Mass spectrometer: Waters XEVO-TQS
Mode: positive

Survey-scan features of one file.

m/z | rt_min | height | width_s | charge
149.016 | 5.66 | 3.0e6 | 13 | -
137.431 | 5.66 | 2.6e6 | 16 | -
166.105 | 5.66 | 2.4e6 | 7 | -
57.617 | 5.66 | 2.4e6 | 8 | -
405.805 | 5.68 | 4.8e6 | 8 | -
137.687 | 5.68 | 4.4e6 | 58 | -
138.135 | 5.68 | 4.0e6 | 55 | -
88.723 | 5.68 | 3.1e6 | 16 | -
132.695 | 5.68 | 3.0e6 | 18 | -
369.770 | 5.68 | 2.9e6 | 14 | -
177.050 | 5.68 | 2.9e6 | 9 | -
192.731 | 5.68 | 2.6e6 | 13 | -
67.729 | 5.68 | 2.6e6 | 10 | -
133.015 | 5.70 | 5.2e6 | 34 | -
165.145 | 5.70 | 3.1e6 | 8 | -
100.180 | 5.70 | 2.8e6 | 6 | -
138.007 | 5.71 | 4.6e6 | 68 | -
88.979 | 5.71 | 4.3e6 | 8 | -
137.815 | 5.71 | 4.0e6 | 73 | -
138.263 | 5.71 | 3.9e6 | 31 | -
132.567 | 5.71 | 3.8e6 | 16 | -
326.630 | 5.71 | 3.3e6 | 14 | -
327.206 | 5.71 | 3.2e6 | 13 | -
150.552 | 5.71 | 2.8e6 | 10 | -
132.951 | 5.73 | 4.6e6 | 29 | -
68.882 | 5.73 | 4.2e6 | 11 | -
326.694 | 5.73 | 4.2e6 | 24 | -
132.823 | 5.73 | 4.0e6 | 26 | -
327.014 | 5.73 | 3.6e6 | 20 | -
140.183 | 5.73 | 3.5e6 | 25 | -
89.043 | 5.73 | 3.3e6 | 12 | -
148.952 | 5.73 | 3.3e6 | 25 | -
326.566 | 5.73 | 3.1e6 | 9 | -
174.938 | 5.73 | 3.0e6 | 7 | -
349.096 | 5.75 | 4.6e6 | 29 | -
192.923 | 5.75 | 3.9e6 | 25 | -
137.623 | 5.75 | 3.6e6 | 29 | -
326.822 | 5.75 | 3.5e6 | 13 | -
69.138 | 5.75 | 3.4e6 | 25 | -
89.235 | 5.75 | 3.2e6 | 7 | -
99.796 | 5.75 | 2.9e6 | 8 | -
377.834 | 5.75 | 2.9e6 | 7 | -
384.619 | 5.75 | 2.7e6 | 7 | -
118.742 | 5.75 | 2.7e6 | 14 | -
86.867 | 5.75 | 2.6e6 | 14 | -
109.013 | 5.76 | 9.8e6 | 66 | -
326.950 | 5.76 | 4.5e6 | 19 | -
327.078 | 5.76 | 4.3e6 | 14 | -
348.840 | 5.76 | 4.0e6 | 30 | -
349.288 | 5.76 | 3.3e6 | 8 | -
68.689 | 5.76 | 3.3e6 | 19 | -
69.010 | 5.76 | 2.9e6 | 25 | -
124.438 | 5.76 | 2.9e6 | 7 | -
121.558 | 5.76 | 2.9e6 | 6 | -
89.107 | 5.76 | 2.9e6 | 20 | -
83.603 | 5.76 | 2.5e6 | 6 | -
69.202 | 5.76 | 2.5e6 | 8 | -
137.367 | 5.78 | 5.5e6 | 28 | -
119.126 | 5.78 | 4.5e6 | 31 | -
326.886 | 5.78 | 4.1e6 | 15 | -
193.051 | 5.78 | 3.9e6 | 5 | -
56.273 | 5.78 | 3.7e6 | 38 | -
95.188 | 5.80 | 5.1e6 | 32 | -
121.942 | 5.80 | 4.7e6 | 116 | -
122.518 | 5.80 | 4.0e6 | 31 | -
132.759 | 5.80 | 3.9e6 | 17 | -
60.177 | 5.80 | 3.9e6 | 41 | -
69.074 | 5.80 | 3.4e6 | 9 | -
94.740 | 5.80 | 3.3e6 | 8 | -
192.987 | 5.80 | 3.3e6 | 18 | -
123.542 | 5.80 | 3.2e6 | 7 | -
68.625 | 5.80 | 3.1e6 | 13 | -
166.169 | 5.80 | 2.7e6 | 9 | -
82.515 | 5.80 | 2.7e6 | 10 | -
376.042 | 5.81 | 6.0e6 | 14 | -
376.298 | 5.81 | 5.6e6 | 14 | -
376.362 | 5.81 | 5.2e6 | 12 | -
384.747 | 5.81 | 3.5e6 | 9 | -
378.090 | 5.81 | 3.3e6 | 11 | -
327.142 | 5.81 | 3.1e6 | 12 | -
176.986 | 5.81 | 2.8e6 | 6 | -
109.205 | 5.83 | 8.0e6 | 115 | -
110.421 | 5.83 | 4.7e6 | 10 | -
193.115 | 5.83 | 3.8e6 | 29 | -
180.058 | 5.83 | 3.7e6 | 17 | -
68.754 | 5.83 | 3.2e6 | 15 | -
85.011 | 5.83 | 2.7e6 | 8 | -
376.106 | 5.85 | 5.7e6 | 15 | -
375.978 | 5.85 | 5.6e6 | 16 | -
375.786 | 5.85 | 4.9e6 | 15 | -
137.559 | 5.85 | 4.8e6 | 49 | -
137.751 | 5.85 | 4.1e6 | 68 | -
377.642 | 5.85 | 3.9e6 | 16 | -
192.795 | 5.85 | 3.6e6 | 26 | -
148.888 | 5.85 | 3.5e6 | 18 | -
148.568 | 5.85 | 3.5e6 | 10 | -
68.818 | 5.85 | 3.5e6 | 11 | -
182.491 | 5.85 | 3.1e6 | 9 | -
86.931 | 5.85 | 2.9e6 | 12 | -
139.607 | 5.86 | 5.0e6 | 62 | -
